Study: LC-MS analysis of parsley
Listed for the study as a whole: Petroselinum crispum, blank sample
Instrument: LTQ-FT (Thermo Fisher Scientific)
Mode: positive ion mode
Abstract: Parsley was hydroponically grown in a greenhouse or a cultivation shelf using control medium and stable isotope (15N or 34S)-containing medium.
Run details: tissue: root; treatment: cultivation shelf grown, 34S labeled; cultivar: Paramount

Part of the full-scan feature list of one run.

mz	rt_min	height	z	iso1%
786.5701	97.02	1.6e4	-	-
601.4005	97.11	8.9e4	1	46
951.8438	97.11	5.4e4	-	-
967.4181	97.11	2.8e4	-	-
747.0894	97.11	2.3e4	-	-
631.4107	97.20	5.8e4	-	-
959.6773	97.20	3.1e4	-	-
407.2618	97.20	2.1e4	-	-
614.7407	97.29	2.7e4	-	-
1122.3545	97.29	2.7e4	-	-
929.4800	97.29	2.1e4	-	-
520.7144	97.29	1.8e4	-	-
632.4318	97.37	1.2e5	1	50
471.3622	97.37	1.0e5	-	-
944.7153	97.37	9.0e4	1	65
572.4123	97.37	8.3e4	-	-
489.3722	97.37	7.6e4	-	-
389.2477	97.37	7.3e4	1	28
286.2163	97.37	6.5e4	-	-
513.3704	97.37	6.2e4	-	-
409.2480	97.37	4.9e4	-	-
952.8491	97.37	3.2e4	-	-
245.1898	97.37	2.8e4	-	-
287.1999	97.37	2.5e4	-	-
1127.6474	97.37	2.5e4	-	-
429.2382	97.37	2.5e4	-	-
278.2114	97.44	5.8e4	-	-
562.9523	97.44	4.0e4	-	-
612.6462	97.44	2.4e4	-	-
600.4664	97.44	1.6e4	-	-
518.8361	97.44	1.6e4	-	-
518.4627	97.44	1.5e4	-	-
619.4491	97.51	8.8e4	1	39
653.5327	97.51	2.9e4	1	65
677.0187	97.51	2.2e4	-	-
679.4326	97.58	8.1e4	1	44
482.3224	97.58	2.7e4	-	-
205.1950	97.65	5.0e4	-	-
403.2318	97.65	3.6e4	-	-
621.3961	97.65	3.3e4	-	-
